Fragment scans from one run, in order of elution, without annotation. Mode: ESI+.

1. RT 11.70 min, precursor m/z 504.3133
502.2753=100
487.3071=20
487.1971=27
486.2925=36
484.1500=33
470.1732=20
390.2257=23
388.2193=45
362.1974=23
332.0073=25
329.1241=20
328.1271=19
327.0239=24
326.0467=20
304.1051=21
300.0702=27
294.1280=21
286.0961=29

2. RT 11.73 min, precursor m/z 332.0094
332.0079=15
330.1503=3
316.1419=3
315.1072=12
314.0933=7
313.1310=2
289.1007=4
288.0034=12
287.0033=16
286.0006=100
271.1039=3
270.9917=3
269.1013=9
268.0959=42
130.0700=8
115.0512=3
105.0738=2
97.0237=2

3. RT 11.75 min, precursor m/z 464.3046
462.2139=48
447.1857=22
431.1674=18
428.2797=40
419.1559=13
418.1571=19
410.2650=49
353.2433=34
335.2402=100
329.1309=18
328.1660=17
318.2215=16
318.0954=14
317.2364=16
303.1181=13
300.7877=13
271.1143=19
109.0239=13

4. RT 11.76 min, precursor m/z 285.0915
283.1425=100
271.2436=25
267.0757=78
266.0834=21
258.0844=24
166.0913=20
144.0744=35
142.0846=23
139.0378=21
131.0672=30
130.0562=43
115.0437=61
107.0561=28
105.0639=48
105.0219=52
103.0635=29
99.0116=33
91.0533=37

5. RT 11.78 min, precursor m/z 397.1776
397.1777=15
395.1830=1
348.1454=1
335.1432=1
334.1331=1
148.0955=10
147.0917=100
132.0683=6
131.0580=2
120.0744=3
105.0646=1
97.0229=1
91.0476=8

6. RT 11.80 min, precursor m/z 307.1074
291.1993=28
291.0824=26
290.0909=16
289.1768=12
289.0881=28
288.1718=13
288.0815=27
287.0775=100
280.0969=49
279.1071=26
275.0970=16
261.1110=22
146.0679=18
135.0750=11
134.0576=21
120.0530=19
117.0501=18
104.0521=13

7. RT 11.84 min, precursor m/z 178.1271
147.0593=2
136.0688=2
132.1174=2
122.0931=6
121.0751=2
120.0326=2
118.0601=4
109.1026=3
108.0739=2
106.9731=2
106.0661=19
105.0668=100
104.0546=3
103.0536=19
100.0603=2
98.0594=2
96.0733=3
91.0450=11

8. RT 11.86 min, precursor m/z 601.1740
599.3258=12
598.2360=8
542.3862=25
465.1349=25
464.1159=100
420.1220=9
411.3097=9
410.3007=30
407.1701=9
398.3441=12
380.3291=19
334.1090=9
301.1003=9
290.0923=10
289.0847=15
284.1063=9
259.1212=11
98.0863=15

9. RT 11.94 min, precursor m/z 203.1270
201.0972=14
176.0351=11
131.0466=8
120.0414=29
119.0446=30
117.0744=19
116.0399=12
115.0503=100
110.1082=8
109.0999=12
107.0537=13
103.0511=52
102.0166=8
99.0097=9
97.9869=13
96.0823=10
92.0504=19
91.0531=29

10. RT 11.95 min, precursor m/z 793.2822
793.2776=57
777.2880=11
776.2722=61
775.2659=100
658.2189=17
657.2612=7
556.2195=16
429.0562=6
411.0522=14
410.3078=11
391.1963=12
374.1677=8
365.2131=8
348.1730=8
309.0833=16
295.1427=6
294.1505=7
277.1275=14

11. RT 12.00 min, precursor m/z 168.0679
151.0659=7
150.0527=36
134.0551=6
128.1064=5
126.0494=81
125.0463=8
124.0922=8
123.0562=6
122.0573=100
120.0388=6
117.0715=7
111.0282=9
110.0552=8
97.0317=12
96.0354=30
95.0527=8
94.0599=34
93.0732=5

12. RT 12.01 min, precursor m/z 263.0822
261.2069=22
261.1341=23
246.1492=13
205.0779=28
163.0506=20
141.0884=25
131.0632=15
130.0652=100
128.0677=23
119.0663=24
115.0561=48
107.0954=19
105.0612=74
103.0483=40
102.0455=25
95.0780=37
91.0465=44
88.1105=15

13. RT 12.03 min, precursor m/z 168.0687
151.0701=6
150.0536=31
128.0537=6
127.0483=7
126.0511=100
124.1288=4
123.0612=8
122.0553=72
121.0628=7
115.0567=11
111.0218=10
104.0408=9
98.0506=9
97.0462=9
96.0389=40
95.0395=5
94.0588=30
77.0307=5

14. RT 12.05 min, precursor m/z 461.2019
459.2793=16
445.1776=13
444.1728=80
429.1026=3
417.1933=4
401.1687=18
400.1436=3
388.1397=3
374.1778=19
373.1725=100
372.1458=3
326.1317=5
324.1648=6
311.1372=4
310.1238=5
285.1324=14
267.1171=6
257.1280=5

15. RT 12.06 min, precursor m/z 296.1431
294.2106=37
294.1202=19
278.1052=27
277.1529=100
269.1465=39
268.1315=70
156.0676=23
155.0655=24
154.0697=31
144.0771=49
143.0636=28
129.0608=17
121.0294=16
120.0876=23
116.0571=39
115.0475=35
105.0329=20
91.0471=28

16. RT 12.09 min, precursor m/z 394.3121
394.3112=100
392.1751=2
381.3010=4
380.2899=7
379.2867=17
378.2762=5
378.1415=3
377.2565=3
375.2072=3
364.2870=3
351.2911=4
350.2440=3
277.1179=2
173.0565=2
120.0697=2
109.0889=2
103.0471=3
98.0956=6

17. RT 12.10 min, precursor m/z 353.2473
351.1304=100
335.2509=85
319.1047=41
309.1347=73
306.1460=40
299.1935=65
290.1820=59
289.1815=49
289.1045=37
287.1839=37
281.1175=38
271.1469=47
271.0884=41
263.1031=40
135.0780=37
111.0419=61
109.0903=44
105.0670=67

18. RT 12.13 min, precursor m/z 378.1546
376.1475=100
363.1039=29
361.1016=52
360.1089=25
349.1226=42
347.1671=27
334.1407=35
333.1244=58
330.1453=25
314.1583=29
299.0985=36
291.2007=26
284.0729=39
278.0179=25
275.1008=30
269.0663=25
185.1738=28
105.0653=32

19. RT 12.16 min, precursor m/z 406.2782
406.2722=100
404.2145=3
393.2639=2
392.2548=5
390.0980=3
388.0723=2
387.1245=3
378.2413=4
371.1335=2
370.2240=3
360.0836=2
353.2309=3
275.1435=2
273.1156=2
268.1770=2
120.0767=3
117.0665=3
105.0634=4

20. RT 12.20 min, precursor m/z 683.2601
683.2542=100
681.3785=6
681.2333=9
597.2184=4
596.1993=5
538.1689=4
464.2057=3
444.1685=3
418.1775=4
416.1936=9
415.1882=31
376.1418=4
375.1885=4
335.0974=4
333.1343=5
296.1512=5
295.1560=5
91.0454=6

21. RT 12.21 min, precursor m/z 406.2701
406.2689=100
404.1302=9
392.2850=6
388.2754=7
387.2504=14
370.2583=5
369.2360=23
359.1109=5
351.2340=9
341.2233=4
334.2287=5
333.2179=6
307.1110=5
293.1812=6
282.0549=7
129.0588=4
117.0604=7
91.0486=5

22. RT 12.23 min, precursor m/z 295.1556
295.1517=100
293.1240=3
280.1216=3
279.1141=19
261.0975=10
251.1195=6
216.1556=4
177.0060=3
147.0814=3
144.0537=3
143.0818=3
130.0471=9
124.0327=3
117.0575=4
107.0677=4
105.0714=6
103.0626=3
102.0342=4

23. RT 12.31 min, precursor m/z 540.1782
538.1982=13
537.2564=7
524.1783=7
463.1612=6
422.1451=6
366.1078=21
365.1104=100
354.1119=7
353.1183=20
347.1380=5
337.1208=8
331.1195=7
319.1189=13
307.0611=7
295.1537=11
293.1219=7
291.1329=6
262.1212=6

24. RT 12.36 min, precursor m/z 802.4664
786.3546=7
639.3758=7
549.3672=6
532.3187=13
512.3380=20
511.3335=45
510.3436=100
507.5546=7
489.3215=6
488.2454=8
459.2466=9
442.2697=6
415.1995=10
400.1227=9
369.1352=9
351.1969=8
275.1326=7
104.0743=25

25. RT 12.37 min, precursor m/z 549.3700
549.3671=76
547.4236=2
547.3548=2
547.2427=2
546.3956=2
534.3470=7
533.3441=41
532.3422=100
531.3602=3
514.3359=5
496.3073=2
299.2144=2
297.1385=2
295.1619=2
133.0954=2
130.0699=2
107.0822=2
105.0661=3

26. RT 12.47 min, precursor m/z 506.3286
506.3255=100
504.3100=31
503.2988=1
488.3036=4
487.2121=2
470.3177=1
460.2803=2
444.2636=1
442.1676=1
391.2516=1
375.1749=2
374.1702=2
342.1751=2
329.0981=2
315.1307=1
301.1219=1
278.1473=1
105.0643=2

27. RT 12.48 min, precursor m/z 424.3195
424.3183=100
422.3117=3
422.1869=5
407.3092=7
406.2985=22
405.1838=4
389.2065=3
387.2625=4
378.1894=4
369.2411=8
368.2578=7
351.2196=3
342.1977=3
287.0870=3
136.1107=4
134.0989=5
120.0572=3
105.0722=5

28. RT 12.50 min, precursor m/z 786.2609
786.2609=100
771.2944=8
769.2633=9
553.2286=8
514.2469=13
498.1973=7
471.1690=8
457.1295=7
453.1665=14
444.2294=7
443.1556=11
426.1526=9
365.2176=12
364.0930=7
311.2019=7
308.0866=7
286.0161=8
260.1101=7

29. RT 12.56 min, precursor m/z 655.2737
653.2299=62
652.2322=69
638.2533=27
637.2393=30
519.1814=32
518.1797=100
490.1841=28
489.1716=24
488.1654=81
461.1665=13
460.1792=29
418.2028=31
394.1226=22
330.1309=26
323.0855=45
313.0999=13
291.0863=14
263.0767=15

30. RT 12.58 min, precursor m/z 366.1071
364.1918=11
349.1459=16
348.0925=18
333.2118=5
333.1178=12
331.1457=6
321.1207=9
319.0998=14
310.0898=16
309.0861=100
304.1118=7
293.2064=10
291.0771=37
286.1059=7
281.0908=21
264.0820=9
263.0777=67
105.0634=9

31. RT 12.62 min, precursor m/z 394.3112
394.3111=100
379.2887=1
378.2719=1
99.0974=1
98.0909=11

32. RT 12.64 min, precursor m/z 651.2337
651.2256=100
649.2955=2
458.1718=6
433.1647=4
432.1760=10
416.1535=3
415.1534=10
414.1558=3
413.1405=2
394.3109=10
387.1078=5
362.0938=5
358.1052=2
344.0863=2
333.1308=2
310.1281=2
300.1184=8
291.1086=2

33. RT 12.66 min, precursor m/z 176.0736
148.0568=34
130.0604=23
117.0606=71
116.0402=27
114.0836=40
112.0095=29
109.9241=4
105.0663=39
103.0608=33
91.0483=100

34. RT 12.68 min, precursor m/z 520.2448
518.1926=100
517.2675=28
504.1881=42
503.2927=31
502.3098=62
500.2335=29
467.1894=33
400.1587=36
391.1144=28
388.1828=36
387.1301=32
385.1608=59
384.1485=34
372.1541=35
356.2260=39
310.1226=27
281.0836=28
105.0628=35

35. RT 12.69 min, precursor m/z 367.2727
365.1280=69
351.1169=12
350.1348=10
334.1284=13
333.1209=100
331.1858=5
322.1433=5
321.1266=7
320.1223=7
319.1203=10
305.1210=10
291.1025=5
282.1058=5
132.0772=12
131.0768=5
130.0602=7
117.0579=7
105.0700=6

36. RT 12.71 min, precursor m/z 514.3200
514.3151=100
512.2356=6
471.2091=7
398.1418=5
386.1691=7
384.1567=6
380.1709=24
379.1656=100
371.1561=6
363.1248=6
347.1375=14
346.1324=31
340.1583=6
338.1649=6
332.1060=9
331.1218=6
284.1289=5
269.1007=6

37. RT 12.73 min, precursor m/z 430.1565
430.1556=100
428.3061=2
428.1246=5
414.2248=4
400.1400=1
386.1810=1
384.1707=3
373.1477=1
372.1419=9
371.1400=39
370.6595=1
370.1332=42
369.1250=22
368.1174=1
341.1273=1
296.1268=2
285.1343=1
105.0675=1

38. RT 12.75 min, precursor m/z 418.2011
416.3471=62
403.1269=43
401.1647=31
399.1429=42
386.1641=31
385.1277=50
384.1159=100
383.2160=33
355.1768=30
326.0814=35
315.1191=38
301.1173=31
282.1789=58
277.2054=34
265.1324=39
137.0285=38
107.0756=30
105.0783=38

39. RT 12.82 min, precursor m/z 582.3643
582.3572=100
580.2757=2
579.2610=2
566.3554=1
565.3702=4
564.3471=10
547.2145=2
546.3398=2
497.1825=1
462.1661=1
413.9757=1
409.1071=2
408.1674=1
376.1533=2
335.2199=1
315.0903=1
282.0875=1
164.1087=1

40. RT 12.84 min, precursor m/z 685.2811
685.2799=20
683.2734=6
520.1890=19
519.1866=24
518.1847=100
492.1870=10
491.1996=11
490.1787=13
448.1720=12
424.1457=6
418.1898=12
400.1579=6
394.1214=17
324.1020=10
323.0896=45
321.0757=9
291.0631=11
263.0630=6

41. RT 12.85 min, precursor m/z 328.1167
326.1672=9
311.1445=8
310.1827=5
309.1772=5
293.1992=5
291.2017=6
284.1169=8
283.1206=23
282.1130=100
275.1873=7
143.0630=6
132.0382=5
130.0640=12
108.0827=7
106.0685=5
105.0774=17
99.0364=14
95.0476=6

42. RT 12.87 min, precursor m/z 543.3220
543.3212=100
541.2335=7
540.2943=2
527.2947=2
525.3184=7
507.3168=6
455.1582=3
414.1503=3
398.3280=5
368.1344=4
355.1314=3
354.1193=6
342.1368=3
341.1142=16
340.1110=12
323.1459=2
295.1359=2
130.0623=2

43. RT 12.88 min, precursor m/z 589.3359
587.2231=47
571.3167=32
458.1910=29
416.1610=42
415.1521=29
410.2745=38
409.2805=100
403.1861=21
391.2695=23
387.1506=23
357.1372=21
338.1220=25
322.0916=22
295.1233=42
292.0990=38
291.1705=30
263.1622=24
105.0241=23

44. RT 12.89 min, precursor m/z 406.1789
406.1775=100
404.2064=27
389.0930=29
388.1249=58
371.2287=28
369.2290=29
363.1354=33
360.1651=53
353.2433=60
347.1181=29
343.1210=42
335.2281=38
329.1133=30
325.2491=39
289.1491=48
130.0591=31
121.0707=30
103.0491=26

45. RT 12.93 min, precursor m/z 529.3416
529.3412=100
527.1701=4
483.2516=2
470.2137=2
467.1653=1
386.1604=1
383.1640=2
371.1322=3
348.1492=1
323.2022=2
303.1237=2
286.1414=2
138.0582=1
130.0646=2
119.0739=1
105.0653=2
98.0880=5
91.0415=1

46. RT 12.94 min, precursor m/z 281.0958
279.1277=91
265.1833=51
265.0467=31
264.0742=36
263.0623=100
262.2417=43
146.0612=30
130.0766=30
122.0401=52
121.0641=51
120.0825=35
118.0815=55
110.0581=35
108.0519=35
106.0710=28
103.0483=58
96.0552=48
91.0503=55

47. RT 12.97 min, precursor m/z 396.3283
396.3271=100
394.3079=2
381.3038=1
380.2949=2
145.1029=1
126.1257=2
119.0822=1
109.0963=1
107.0820=1
105.0664=1
99.0946=2
98.0915=29
95.0798=1

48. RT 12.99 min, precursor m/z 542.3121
542.3087=100
540.2827=5
539.3801=3
527.2443=3
526.2241=3
522.2458=3
499.1370=2
426.1616=2
409.1591=2
407.1643=5
398.1562=2
384.1318=2
366.1123=2
334.1479=2
301.1671=2
300.1324=2
266.1268=2
119.0843=3

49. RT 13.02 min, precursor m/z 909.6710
401.3554=4
400.3491=37
399.3433=100
399.0935=2
398.3406=72

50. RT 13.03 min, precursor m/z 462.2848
460.2178=30
446.2902=62
445.2829=17
444.2690=55
428.2816=40
426.2691=33
410.2641=27
387.2426=15
371.2611=15
370.2426=25
369.2417=100
353.2449=58
352.2372=15
351.2299=64
335.2335=71
333.2220=24
323.2548=13
307.2311=16

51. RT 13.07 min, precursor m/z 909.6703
401.3466=4
400.3476=38
399.3448=100
398.3411=68

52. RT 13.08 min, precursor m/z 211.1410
169.0943=24
143.0570=20
121.0684=22
116.0513=32
115.0523=58
114.0882=46
110.0730=23
109.1200=25
105.0602=38
98.0512=87
96.0749=19
95.0433=21
93.0773=20
91.0467=100
89.0303=21

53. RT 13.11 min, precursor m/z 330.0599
328.1328=14
313.0773=49
295.1176=23
286.0666=15
285.0720=64
284.0437=59
274.0289=15
273.0294=100
271.1220=22
144.0430=63
143.0801=16
141.0100=16
131.0817=18
129.9911=33
116.0515=74
107.0687=14
105.0640=43
95.0757=17

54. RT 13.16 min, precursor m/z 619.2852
619.2827=100
617.3191=2
503.2945=2
502.2738=5
491.2896=4
490.3014=13
486.2788=3
484.2733=5
474.3057=3
473.2776=3
472.2734=7
467.2589=4
455.2602=2
454.2686=4
437.2820=2
436.2509=2
399.3530=2
398.3276=5

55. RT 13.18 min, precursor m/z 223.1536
176.0577=15
137.0079=16
135.0965=40
130.0687=21
122.0903=40
121.0720=100
120.0471=20
117.0534=65
115.0485=13
110.0447=15
108.0642=27
107.0730=21
105.0648=45
103.0329=15
95.0661=16
94.0526=17
93.0445=38
91.0486=84

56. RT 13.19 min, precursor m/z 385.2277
383.1891=7
369.2208=8
367.1963=6
366.1793=5
351.2544=5
351.1155=4
350.2226=4
341.2436=8
325.2220=4
323.2037=4
315.1964=6
313.1280=8
292.1424=4
271.1207=4
131.0665=6
130.0622=100
103.0477=8
91.0511=8

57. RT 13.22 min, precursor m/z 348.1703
333.1230=19
332.1473=14
331.1747=14
330.1392=60
312.1214=35
303.1270=23
293.2067=12
290.1360=33
289.1357=90
285.1349=18
284.1254=100
259.0941=16
131.0674=23
130.0619=26
129.0690=24
111.0395=16
105.0617=23
91.0489=15

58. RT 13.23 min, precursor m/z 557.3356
557.3382=100
555.3587=7
555.1830=8
521.3264=4
505.2282=6
502.3367=6
403.2626=5
387.2726=7
386.2535=4
373.2201=4
362.1324=5
343.0953=5
315.2239=5
311.1350=4
296.1355=6
261.1384=5
256.1020=7
93.0657=5

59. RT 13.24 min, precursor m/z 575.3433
575.3460=100
573.3506=5
572.2217=5
560.3164=7
559.3209=20
558.2938=9
456.2005=4
424.1954=4
385.2364=9
372.0817=5
367.2125=5
283.1278=6
282.1143=7
281.0985=4
275.0728=5
274.1046=4
123.0778=10
110.0680=11

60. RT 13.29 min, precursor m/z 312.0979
310.1143=44
295.1557=33
293.1220=46
285.1064=30
269.1624=26
268.1496=42
267.1155=41
261.2286=28
256.0743=53
255.0782=100
181.0846=30
154.0596=57
109.0631=32
105.0239=27
103.0528=27
100.0698=40
93.0760=30
91.0452=41

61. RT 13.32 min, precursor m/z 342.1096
342.1067=100
340.1561=3
325.1038=6
324.1028=27
302.1352=3
299.1243=2
297.1047=13
296.1014=76
281.1130=3
279.1059=3
275.1270=2
267.0692=4
265.0908=11
263.1051=3
167.0667=5
116.0490=3
109.0609=2
105.0647=2

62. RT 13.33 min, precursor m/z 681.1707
681.1665=100
679.1703=8
529.1111=2
528.1278=4
527.1417=5
511.0915=3
510.1084=2
509.1285=3
474.0758=3
470.0782=4
463.1107=3
462.1143=5
457.0529=3
456.0538=2
454.9961=3
444.1069=2
393.0892=2
391.0318=3

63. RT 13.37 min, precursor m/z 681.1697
681.1674=100
679.1774=9
546.1394=2
545.1419=3
529.1140=2
528.1259=6
527.1380=5
511.0798=3
510.1137=2
509.1149=3
488.0985=2
463.1140=3
462.1130=6
456.0728=3
444.0981=5
391.0374=4
333.9805=2
112.1080=2

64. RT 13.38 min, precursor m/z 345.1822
343.1168=48
330.0716=15
329.1020=22
328.1586=20
326.0760=15
300.1044=15
297.1353=19
293.2108=21
291.1935=18
283.1470=16
275.1990=29
227.1465=21
126.1193=18
107.0390=15
105.0714=16
103.0443=14
92.0445=23
91.0462=100

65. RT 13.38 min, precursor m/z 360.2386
358.1620=38
346.1895=14
345.1768=100
343.1509=26
341.1346=23
313.1264=34
312.0915=14
309.2133=17
291.1938=22
289.1681=14
280.1348=16
276.1975=18
266.1352=17
117.0322=15
115.0509=23
105.0440=26
103.0534=23
91.0459=36

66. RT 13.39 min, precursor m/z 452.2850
450.2196=5
433.1918=5
422.2098=5
361.2412=13
360.2361=100
343.2277=13
342.2267=66
337.2180=8
324.2123=19
295.2096=8
294.2062=35
282.1984=16
276.2030=6
265.1001=4
264.1792=5
126.0581=5
97.0286=5
96.0388=20

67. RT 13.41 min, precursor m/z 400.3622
400.3572=100
398.3407=11
126.1243=1
105.0664=1
99.0945=1
98.0910=15

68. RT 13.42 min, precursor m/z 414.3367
414.3355=100
412.3207=13
397.3138=2
396.3229=4
271.2071=1
133.1037=1
131.0732=1
119.0786=1
114.0909=1
109.0916=1
107.0838=1
105.0663=2
98.0902=1
95.0761=1
91.0459=1

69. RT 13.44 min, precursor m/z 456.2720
456.2735=100
454.2605=12
440.3669=3
422.2245=4
411.1761=3
405.2637=3
403.2523=3
401.2607=4
387.2562=3
365.2000=3
351.2270=3
335.1966=2
319.1328=2
313.1342=2
295.1098=3
281.1052=2
267.1135=2
96.0408=3

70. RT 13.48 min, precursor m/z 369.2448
369.2440=100
367.1838=15
367.0803=23
352.1220=13
351.2228=40
350.1609=14
349.0912=17
333.2234=15
332.2197=13
326.1102=14
321.0763=15
276.0514=12
273.0927=14
144.0802=23
134.1006=14
123.0738=13
105.0640=51
101.0194=13

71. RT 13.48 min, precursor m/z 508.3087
508.3034=24
506.3208=100
492.2888=12
491.2711=22
488.3152=7
447.1849=4
443.1412=5
363.0947=5
359.2081=8
356.1487=5
351.0990=8
343.1147=5
341.0942=5
326.0961=7
325.1009=7
283.0749=5
121.0581=8
91.0499=9

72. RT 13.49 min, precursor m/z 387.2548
385.2116=31
371.2448=34
370.2482=35
369.2409=100
367.2393=23
357.2073=13
353.2534=17
351.2315=45
349.2271=14
341.2299=21
341.1169=14
340.2253=26
339.2196=29
334.2109=20
333.2161=30
323.2287=17
105.0636=17
101.0600=25

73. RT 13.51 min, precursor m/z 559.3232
559.3204=100
557.3295=7
542.2980=6
541.3059=22
524.2972=5
523.2935=6
506.2782=3
505.3004=5
475.1537=3
405.1325=3
403.2566=3
387.2519=8
385.2428=5
369.2465=7
367.2253=4
313.1478=3
265.0833=3
120.0441=8

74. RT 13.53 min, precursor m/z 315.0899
315.0865=100
313.0715=23
301.0567=2
300.0635=18
298.0743=4
297.0736=3
296.1713=2
289.0837=2
285.0436=6
282.0501=10
281.1397=2
281.0406=3
270.1520=3
269.0477=2
267.1127=2
257.0571=2
253.0887=2
111.0085=3

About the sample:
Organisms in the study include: Salinispora, Pseudomonas stutzeri, Pseudomonas plecoglossicida, Bacillus velezensis
Instrument: micrOTOF-Q II
Preparation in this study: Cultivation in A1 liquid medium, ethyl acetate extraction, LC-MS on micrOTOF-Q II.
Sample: extract: ethyl acetate; material: culture extract; medium: A1 liquid medium
Dataset: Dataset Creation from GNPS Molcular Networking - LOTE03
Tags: Marine, Bacteria
